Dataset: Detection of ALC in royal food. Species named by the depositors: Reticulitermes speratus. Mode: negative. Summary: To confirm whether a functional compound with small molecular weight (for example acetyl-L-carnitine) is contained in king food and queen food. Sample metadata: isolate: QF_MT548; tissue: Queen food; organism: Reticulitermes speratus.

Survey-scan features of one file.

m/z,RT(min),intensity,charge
176.9786,0.11,5.9e5,-
175.9822,0.11,1.7e5,-
304.9148,0.11,1.0e5,-
387.1160,0.13,2.8e6,-
174.9554,0.13,1.9e6,-
172.9572,0.13,6.5e5,-
179.0555,0.13,5.0e5,-
378.9192,0.13,4.4e5,-
581.2113,0.13,4.1e5,1
310.9319,0.13,3.8e5,-
161.0448,0.13,2.4e5,-
204.9567,0.13,2.3e5,-
514.8952,0.13,1.9e5,-
160.9761,0.13,1.5e5,-
400.9105,0.13,1.5e5,-
271.1198,0.13,1.3e5,-
361.1643,0.13,1.3e5,-
181.0711,0.13,1.2e5,-
238.1088,0.13,1.0e5,-
226.9659,0.13,1.0e5,-
278.9310,0.13,9.9e4,-
342.1127,0.13,9.5e4,-
233.9244,0.13,9.1e4,-
215.0922,0.13,8.9e4,-
191.9459,0.13,8.8e4,-
193.9931,0.13,8.7e4,-
617.1572,0.13,8.4e4,-
137.0347,0.13,8.1e4,-
382.9414,0.13,7.4e4,-
288.9279,0.13,7.1e4,-
246.9659,0.13,6.3e4,-
211.0975,0.16,6.4e6,1
239.0930,0.16,5.4e6,1
112.9844,0.16,4.6e6,1
201.0377,0.16,4.3e6,1
307.0809,0.16,2.7e6,1
151.1120,0.16,2.5e6,1
146.9822,0.16,1.9e6,1
351.1071,0.16,1.9e6,1
167.1070,0.16,1.8e6,1
292.9876,0.16,1.6e6,1
248.9608,0.16,1.4e6,-
195.1022,0.16,1.4e6,1
316.9486,0.16,1.3e6,-
187.0414,0.16,1.3e6,1
360.9752,0.16,1.3e6,-
431.1418,0.16,8.1e5,1
337.0140,0.16,7.8e5,-
375.0684,0.16,7.5e5,-
377.0866,0.16,7.5e5,1
428.9625,0.16,7.1e5,-
384.9363,0.16,6.9e5,-
203.0138,0.16,6.6e5,-
286.9705,0.16,6.3e5,-
115.0197,0.16,6.2e5,-
297.0517,0.16,5.7e5,-
282.9587,0.16,5.5e5,-
452.9243,0.16,5.5e5,-
293.1767,0.16,5.5e5,1
324.0709,0.16,5.5e5,-
341.1612,0.16,5.4e5,1
350.9463,0.16,4.9e5,-
232.9248,0.16,4.9e5,-
419.1573,0.16,4.4e5,1
257.1036,0.16,4.4e5,1
227.0925,0.16,4.2e5,1
354.9581,0.16,4.2e5,-
419.0948,0.16,4.0e5,-
269.0887,0.16,3.9e5,-
189.0570,0.16,3.8e5,-
422.9458,0.16,3.8e5,-
523.0908,0.16,3.7e5,1
129.9748,0.16,3.6e5,-
501.1763,0.16,3.5e5,1
418.9339,0.16,3.2e5,-
499.1297,0.16,3.1e5,1
443.0561,0.16,3.1e5,-
242.1763,0.16,3.1e5,1
330.9969,0.16,2.8e5,-
374.9073,0.16,2.7e5,-
326.9850,0.16,2.7e5,-
164.9266,0.16,2.6e5,-
171.0656,0.16,2.5e5,-
202.9774,0.16,2.1e5,-
187.0970,0.16,2.1e5,-
104.9527,0.16,2.1e5,-
398.9842,0.16,2.1e5,-
490.9336,0.16,2.1e5,-
134.8639,0.16,2.1e5,-
340.9689,0.16,2.0e5,-
154.9465,0.16,2.0e5,-
445.0745,0.16,2.0e5,-
446.9070,0.16,2.0e5,-
466.9723,0.16,2.0e5,-
406.9775,0.16,2.0e5,-
202.0382,0.16,2.0e5,-
464.2779,0.16,1.9e5,-
208.9532,0.16,1.9e5,-
352.9431,0.16,1.9e5,-
178.9935,0.16,1.8e5,-
300.9126,0.16,1.8e5,-
365.0393,0.16,1.7e5,-
534.9602,0.16,1.6e5,-
345.1175,0.16,1.6e5,-
227.1288,0.16,1.6e5,-
299.0489,0.16,1.5e5,-
159.0655,0.16,1.5e5,-
279.1607,0.16,1.5e5,-
145.0497,0.16,1.4e5,-
255.0881,0.16,1.3e5,-
183.0657,0.16,1.3e5,-
381.0402,0.16,1.3e5,-
240.9292,0.16,1.2e5,-
186.1131,0.16,1.2e5,-
308.9169,0.16,1.2e5,-
415.1986,0.16,1.2e5,-
404.1055,0.16,1.2e5,-
420.9305,0.16,1.1e5,-
193.0866,0.16,1.1e5,-
327.1457,0.16,1.0e5,-
138.0313,0.16,9.8e4,-
138.0187,0.16,9.6e4,-
581.2629,0.16,9.5e4,-
253.1449,0.16,9.3e4,-
229.1083,0.16,9.2e4,-
217.0118,0.16,9.1e4,-
136.8619,0.16,8.7e4,-
131.0703,0.16,8.7e4,-
221.0055,0.16,8.2e4,-
254.9765,0.16,8.2e4,-
240.9457,0.16,8.0e4,-
171.1020,0.16,7.8e4,-
338.9534,0.16,7.7e4,-
368.9005,0.16,7.5e4,-
216.9672,0.16,7.2e4,-
353.1616,0.16,7.2e4,-
139.1119,0.16,7.2e4,-
243.1240,0.16,7.1e4,-
168.9987,0.16,6.8e4,-
270.9930,0.16,6.5e4,-
229.1447,0.16,6.4e4,-
154.0614,0.16,6.1e4,-
145.0861,0.16,4.5e4,-
156.9984,0.16,4.4e4,-
380.9621,0.16,4.4e4,-
157.0863,0.16,4.4e4,-
267.1609,0.16,4.0e4,-
256.1198,0.16,4.0e4,-
157.0110,0.19,5.5e6,1
144.9638,0.19,3.8e6,-
295.1558,0.19,1.1e6,1
218.9822,0.19,1.0e6,1
224.9993,0.19,9.7e5,-
174.0013,0.19,9.5e5,-
269.0262,0.19,7.1e5,-
405.0012,0.19,6.1e5,-
117.0182,0.19,4.7e5,-
102.9556,0.19,4.7e5,-
496.9509,0.19,4.2e5,-
323.1508,0.19,3.9e5,1
472.9892,0.19,3.4e5,-
132.8668,0.19,3.3e5,-
186.0450,0.19,3.0e5,-
487.0827,0.19,2.7e5,-
239.1292,0.19,2.7e5,-
263.0094,0.19,2.6e5,-
309.1716,0.19,2.6e5,1
161.0255,0.19,2.6e5,-
540.9765,0.19,2.5e5,-
338.9898,0.19,2.3e5,-
133.0304,0.19,2.2e5,-
284.1148,0.19,2.1e5,-
218.9633,0.19,2.0e5,-
215.0327,0.19,2.0e5,-
214.9702,0.19,1.9e5,-
173.0813,0.19,1.9e5,-
474.9655,0.19,1.9e5,-
229.0331,0.19,1.8e5,-
408.9571,0.19,1.8e5,-
394.9722,0.19,1.7e5,-
178.9198,0.19,1.6e5,-
444.9364,0.19,1.6e5,-
134.8651,0.19,1.5e5,-
128.0343,0.19,1.5e5,-
567.1178,0.19,1.4e5,-
129.0183,0.19,1.3e5,-
558.9207,0.19,1.3e5,-
284.9557,0.19,1.3e5,-
614.3479,0.19,1.3e5,-
170.9432,0.19,1.3e5,-
154.0138,0.19,1.2e5,-
325.1667,0.19,1.2e5,-
308.9615,0.19,1.2e5,-
185.0062,0.19,1.2e5,-
159.0273,0.19,1.2e5,-
325.0913,0.19,1.2e5,-
105.0160,0.19,1.1e5,-
512.9241,0.19,1.1e5,-
412.9170,0.19,1.1e5,-
195.1387,0.19,1.1e5,-
